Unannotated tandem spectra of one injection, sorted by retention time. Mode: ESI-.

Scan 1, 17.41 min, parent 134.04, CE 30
mz: 56.0561,60.0223,76.0712,94.8936,106.0411,107.0251,107.0357,134.0363
RelativeIntensity: 24,22,24,27,26,54,35,100

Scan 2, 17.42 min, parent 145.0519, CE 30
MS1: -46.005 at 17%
mz: 65.9981,91.0294,92.0245,111.9390,116.0252,118.0414,145.0520
RelativeIntensity: 16,26,16,16,18,41,100

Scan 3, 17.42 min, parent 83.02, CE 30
mz: 50.4489,51.7250,76.3026
RelativeIntensity: 93,92,100

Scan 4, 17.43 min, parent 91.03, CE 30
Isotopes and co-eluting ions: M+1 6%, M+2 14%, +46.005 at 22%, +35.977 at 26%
mz: 50.0029,64.0059,64.0185,65.0138,91.0297
RelativeIntensity: 5,5,10,100,17

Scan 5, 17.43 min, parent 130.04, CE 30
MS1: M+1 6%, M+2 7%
mz: 65.0137,65.0671,68.9972,73.0288,87.0085,89.0139,90.0092,103.0176,104.0252,130.0412
RelativeIntensity: 47,4,5,12,6,35,6,30,7,100

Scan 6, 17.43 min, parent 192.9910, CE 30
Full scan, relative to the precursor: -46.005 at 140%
mz: 59.4441,111.8820,152.2546,192.9911
RelativeIntensity: 11,12,11,100

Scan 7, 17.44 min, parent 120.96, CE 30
mz: 65.0137,65.9977,68.0133,72.9562,72.9606,77.0140,82.8911,93.0089,93.0191,110.1034,120.9623
RelativeIntensity: 27,16,12,10,10,23,11,11,10,11,100

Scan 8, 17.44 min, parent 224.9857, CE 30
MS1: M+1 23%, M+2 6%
mz: 77.9581,118.8473,158.9934,224.9855
RelativeIntensity: 7,8,100,37

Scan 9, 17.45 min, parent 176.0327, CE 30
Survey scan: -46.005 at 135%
mz: 59.2306,63.2240,72.8471,73.1781,87.0082
RelativeIntensity: 24,22,24,26,100

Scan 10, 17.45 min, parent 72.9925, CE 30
mz: 53.1151,56.7162,60.3318,72.9924
RelativeIntensity: 39,41,43,100

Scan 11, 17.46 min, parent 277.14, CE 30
mz: 59.5680,59.6418,91.6678,110.3113,121.0297,126.6681,127.1129,131.6984,134.0378
RelativeIntensity: 14,15,15,14,24,17,34,20,100

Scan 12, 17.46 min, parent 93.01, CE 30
mz: 65.0138,65.9978,66.0089,66.0172,93.0090
RelativeIntensity: 100,8,7,8,34

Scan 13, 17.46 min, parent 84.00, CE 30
mz: 52.1784,54.6059,71.1645,76.1303,80.2420,81.9733
RelativeIntensity: 98,84,100,84,82,85

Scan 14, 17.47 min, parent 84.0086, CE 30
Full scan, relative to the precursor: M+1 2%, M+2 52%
mz: 50.0536,66.9125
RelativeIntensity: 94,100

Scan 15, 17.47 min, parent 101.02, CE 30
mz: 73.0289,92.1047,95.8638,95.9305
RelativeIntensity: 100,14,13,13

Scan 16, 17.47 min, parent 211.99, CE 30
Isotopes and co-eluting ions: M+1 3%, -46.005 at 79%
mz: 195.9145,200.9388,201.8223
RelativeIntensity: 100,90,92

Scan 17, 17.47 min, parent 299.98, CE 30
mz: 55.3364,96.6035,99.8593
RelativeIntensity: 97,95,100

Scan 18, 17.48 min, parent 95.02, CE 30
mz: 61.8941,68.0134
RelativeIntensity: 47,100

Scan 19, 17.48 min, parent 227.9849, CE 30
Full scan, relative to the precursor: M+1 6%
mz: 113.9926,117.9358,141.9873,142.0613,161.9938,176.9802,179.9839,207.9793,227.9850
RelativeIntensity: 7,5,5,5,100,10,77,26,55

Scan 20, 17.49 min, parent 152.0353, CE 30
mz: 58.2715,58.2744,100.4658
RelativeIntensity: 98,91,100

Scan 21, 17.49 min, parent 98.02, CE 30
mz: 69.0342,71.0131,83.9971
RelativeIntensity: 21,100,19

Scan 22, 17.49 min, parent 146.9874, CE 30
mz: 65.9981,71.0142,102.9488,146.9879
RelativeIntensity: 12,10,15,100

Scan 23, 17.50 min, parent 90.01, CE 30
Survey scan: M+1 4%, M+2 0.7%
mz: 50.0027,62.0029,64.0060,64.0186,90.0093
RelativeIntensity: 2,2,1,5,100

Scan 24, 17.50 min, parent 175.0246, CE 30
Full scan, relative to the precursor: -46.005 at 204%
mz: 72.9921,85.8860,175.0251
RelativeIntensity: 66,61,100

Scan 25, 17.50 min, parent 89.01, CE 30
mz: 62.0031,64.9254
RelativeIntensity: 100,11

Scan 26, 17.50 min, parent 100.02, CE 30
mz: 56.0802,57.0338,71.0131,73.0285,100.0164
RelativeIntensity: 41,44,100,59,64

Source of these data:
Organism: Zea mays
Acquired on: Thermo Q Exactive Orbitrap
Time: 16 days after pollination
Material: Maize kernel
Method: negative mode
Treatment: control temperature (normal day / normal night)
Sample: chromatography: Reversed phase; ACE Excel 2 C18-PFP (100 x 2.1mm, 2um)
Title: 2014 Biotron Experiment Metabolites
Accession: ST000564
